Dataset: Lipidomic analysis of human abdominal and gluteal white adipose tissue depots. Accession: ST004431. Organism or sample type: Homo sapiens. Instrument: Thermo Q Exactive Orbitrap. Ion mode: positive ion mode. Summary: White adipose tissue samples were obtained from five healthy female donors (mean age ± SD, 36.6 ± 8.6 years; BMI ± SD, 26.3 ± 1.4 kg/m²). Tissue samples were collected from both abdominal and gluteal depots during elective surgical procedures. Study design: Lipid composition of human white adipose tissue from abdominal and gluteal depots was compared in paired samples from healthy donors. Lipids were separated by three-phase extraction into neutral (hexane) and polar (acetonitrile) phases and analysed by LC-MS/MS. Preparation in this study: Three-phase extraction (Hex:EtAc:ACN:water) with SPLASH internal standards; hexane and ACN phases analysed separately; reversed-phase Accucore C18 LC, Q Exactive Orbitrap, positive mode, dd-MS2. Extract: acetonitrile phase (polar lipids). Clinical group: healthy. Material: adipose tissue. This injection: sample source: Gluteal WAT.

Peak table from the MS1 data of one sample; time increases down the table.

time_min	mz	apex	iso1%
2.04	396.333	1.2e5	-
2.04	335.280	1.2e5	-
2.04	386.327	9.6e4	-
2.04	400.307	5.2e4	-
2.09	316.322	4.7e5	-
2.09	369.126	4.0e5	22
2.09	414.184	2.9e5	-
2.13	295.236	4.8e5	-
2.13	305.269	3.0e5	-
2.13	766.534	9.6e4	-
2.13	586.453	5.3e4	-
2.18	291.254	3.8e5	17
2.18	722.507	3.1e5	41
2.18	308.280	2.6e5	-
2.18	322.296	2.0e5	-
2.18	568.342	1.7e5	-
2.18	372.348	1.5e5	-
2.18	396.276	1.2e5	-
2.18	421.832	1.1e5	-
2.18	558.906	5.3e4	-
2.18	363.871	4.7e4	-
2.18	513.096	4.3e4	-
2.18	385.813	4.0e4	-
2.22	494.326	5.0e5	30
2.22	542.427	6.3e4	-
2.22	293.175	4.4e4	-
2.22	252.218	4.0e4	-
2.22	626.538	3.8e4	-
2.32	551.397	2.8e5	-
2.32	302.270	2.5e5	-
2.32	852.571	2.1e5	-
2.32	269.248	1.8e5	-
2.32	441.332	1.5e5	-
2.32	454.375	8.8e4	-
2.32	291.231	4.7e4	-
2.32	314.306	4.5e4	-
2.32	437.876	3.7e4	-
2.32	374.064	3.2e4	-
2.36	448.292	5.2e5	-
2.36	808.544	3.5e5	43
